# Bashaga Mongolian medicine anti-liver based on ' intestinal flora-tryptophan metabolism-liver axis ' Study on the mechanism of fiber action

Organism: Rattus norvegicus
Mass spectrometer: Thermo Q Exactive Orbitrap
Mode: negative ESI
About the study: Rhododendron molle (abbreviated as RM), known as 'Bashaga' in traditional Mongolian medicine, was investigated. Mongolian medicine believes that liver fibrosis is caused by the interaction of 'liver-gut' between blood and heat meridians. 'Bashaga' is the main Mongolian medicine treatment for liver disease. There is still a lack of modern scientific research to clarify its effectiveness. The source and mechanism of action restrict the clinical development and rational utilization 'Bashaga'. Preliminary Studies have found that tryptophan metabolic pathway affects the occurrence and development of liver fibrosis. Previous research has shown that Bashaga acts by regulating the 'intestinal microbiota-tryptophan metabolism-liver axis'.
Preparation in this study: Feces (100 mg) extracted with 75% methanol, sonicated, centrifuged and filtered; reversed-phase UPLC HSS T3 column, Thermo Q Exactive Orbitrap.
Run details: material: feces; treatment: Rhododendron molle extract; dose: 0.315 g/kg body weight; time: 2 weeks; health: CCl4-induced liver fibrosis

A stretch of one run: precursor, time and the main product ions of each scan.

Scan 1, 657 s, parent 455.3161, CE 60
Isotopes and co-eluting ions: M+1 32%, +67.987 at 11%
strong (>30%): 61.987 99.924 163.075 400.477 406.425
medium (5-30%): 73.042 73.097 115.919 132.922 285.884

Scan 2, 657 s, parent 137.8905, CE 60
strong (>30%): 93.033 99.924 100.925
medium (5-30%): 101.923 137.891

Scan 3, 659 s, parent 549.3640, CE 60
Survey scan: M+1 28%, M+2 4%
strong (>30%): 59.012 92.343
medium (5-30%): 55.205 59.321 75.918 109.544 115.240 137.586 167.410

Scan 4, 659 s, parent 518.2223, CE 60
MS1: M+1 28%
strong (>30%): 99.924 119.993
medium (5-30%): 115.919 125.874 215.107

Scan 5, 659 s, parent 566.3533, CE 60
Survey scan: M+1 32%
strong (>30%): 61.987
medium (5-30%): 521.189
weak (<5%): 345.678 473.479

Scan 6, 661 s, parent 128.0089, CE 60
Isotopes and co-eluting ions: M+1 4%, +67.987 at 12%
strong (>30%): 92.342 99.924
medium (5-30%): 51.777 67.675 69.503 70.752 92.347

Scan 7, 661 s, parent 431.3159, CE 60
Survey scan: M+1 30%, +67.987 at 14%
strong (>30%): 107.049 122.036 135.044
medium (5-30%): 99.924 177.902

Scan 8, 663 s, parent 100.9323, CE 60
strong (>30%): 99.924
medium (5-30%): 100.924 100.932
weak (<5%): 100.960

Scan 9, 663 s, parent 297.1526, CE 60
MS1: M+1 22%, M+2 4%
strong (>30%): 119.049 183.011
medium (5-30%): 79.956 92.339 92.345 136.310
weak (<5%): 62.366 62.402 85.706 90.464

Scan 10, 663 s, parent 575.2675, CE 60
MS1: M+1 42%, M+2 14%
strong (>30%): 99.924 115.920
medium (5-30%): 61.042 61.987 71.080 78.019 78.023 116.927 190.910 491.755

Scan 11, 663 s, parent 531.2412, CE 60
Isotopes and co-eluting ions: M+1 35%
strong (>30%): 99.924
medium (5-30%): 54.964 61.987 72.101 90.043 330.805

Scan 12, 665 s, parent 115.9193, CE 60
strong (>30%): 99.924
medium (5-30%): 100.924 115.919

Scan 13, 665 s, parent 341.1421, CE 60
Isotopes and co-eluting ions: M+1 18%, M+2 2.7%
strong (>30%): 99.924 116.927
medium (5-30%): 115.919 117.927
weak (<5%): 61.987 65.062 100.925 100.932 154.095 164.007

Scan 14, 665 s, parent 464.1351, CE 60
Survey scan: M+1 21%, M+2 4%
strong (>30%): 99.924 116.927
medium (5-30%): 96.959 105.977 115.919 281.337

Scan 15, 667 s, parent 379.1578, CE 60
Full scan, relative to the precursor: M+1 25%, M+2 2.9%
strong (>30%): 99.924 116.927
medium (5-30%): 100.924 115.919
weak (<5%): 97.930 100.932 117.927 357.068

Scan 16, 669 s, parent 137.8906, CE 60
strong (>30%): 93.033 99.924 100.924
medium (5-30%): 101.923 119.079 137.891

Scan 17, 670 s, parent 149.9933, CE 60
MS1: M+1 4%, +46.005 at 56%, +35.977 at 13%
strong (>30%): 118.898
medium (5-30%): 53.980 59.423

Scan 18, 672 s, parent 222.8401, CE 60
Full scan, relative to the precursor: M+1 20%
strong (>30%): 99.924
medium (5-30%): 107.683 124.855 133.614

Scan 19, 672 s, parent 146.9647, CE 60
strong (>30%): 61.987

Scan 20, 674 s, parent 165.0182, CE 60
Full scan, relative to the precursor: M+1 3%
strong (>30%): 92.343
medium (5-30%): 51.842 65.486 80.448 128.566 149.842

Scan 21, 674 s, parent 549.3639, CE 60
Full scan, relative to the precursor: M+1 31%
strong (>30%): 84.893 96.959 102.855 150.034 158.106 241.294 442.769

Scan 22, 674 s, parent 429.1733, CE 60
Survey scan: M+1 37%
strong (>30%): 99.924 116.927
medium (5-30%): 52.957 53.056 55.067 80.870 115.919 152.058 228.906 316.281

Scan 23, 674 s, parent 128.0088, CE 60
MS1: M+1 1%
strong (>30%): 59.453 67.240 67.669 99.925 104.261 104.346 116.028 125.724

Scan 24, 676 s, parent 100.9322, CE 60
strong (>30%): 100.932
medium (5-30%): 83.929

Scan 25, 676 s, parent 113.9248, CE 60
strong (>30%): 97.930
medium (5-30%): 113.925

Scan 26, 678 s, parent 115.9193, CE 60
strong (>30%): 99.924
medium (5-30%): 100.924 115.919

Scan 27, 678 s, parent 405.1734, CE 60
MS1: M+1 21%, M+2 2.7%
strong (>30%): 99.924 116.927
medium (5-30%): 115.919
weak (<5%): 66.047

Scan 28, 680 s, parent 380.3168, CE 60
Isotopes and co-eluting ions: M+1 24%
strong (>30%): 116.070 198.869 233.399
medium (5-30%): 72.289 272.562

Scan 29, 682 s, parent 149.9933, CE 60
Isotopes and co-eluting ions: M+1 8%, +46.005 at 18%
strong (>30%): 118.899
medium (5-30%): 61.987 72.855 79.561 84.283 89.716 92.342 103.304 124.711 130.227

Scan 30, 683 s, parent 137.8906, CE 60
strong (>30%): 93.033 99.924 100.924
medium (5-30%): 65.038 101.923 137.891

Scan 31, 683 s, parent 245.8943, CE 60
strong (>30%): 61.987
medium (5-30%): 92.342
weak (<5%): 53.336 68.799 70.345 99.924 105.233 120.395 179.635 198.729 240.025

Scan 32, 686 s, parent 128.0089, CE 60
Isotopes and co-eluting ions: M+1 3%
strong (>30%): 56.232 59.022 75.885 77.982 100.211

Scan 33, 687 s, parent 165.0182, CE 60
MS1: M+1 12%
strong (>30%): 55.302 55.811 59.294 64.194 64.229 67.177 75.652 85.923 92.339 92.344 119.747

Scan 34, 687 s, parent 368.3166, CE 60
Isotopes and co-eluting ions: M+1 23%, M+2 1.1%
strong (>30%): 61.987 102.049 130.086 164.187

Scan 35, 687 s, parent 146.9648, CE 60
strong (>30%): 61.987

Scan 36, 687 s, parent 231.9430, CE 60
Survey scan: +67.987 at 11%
strong (>30%): 61.987
weak (<5%): 51.015 83.870 84.937 99.924 132.900

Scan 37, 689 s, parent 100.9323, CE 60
strong (>30%): 99.924
medium (5-30%): 100.925 100.932
weak (<5%): 100.959

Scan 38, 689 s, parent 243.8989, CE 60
strong (>30%): 61.987
weak (<5%): 99.924

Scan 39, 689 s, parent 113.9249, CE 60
strong (>30%): 97.930
medium (5-30%): 113.925

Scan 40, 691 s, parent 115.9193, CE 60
strong (>30%): 99.924
medium (5-30%): 100.924 115.919
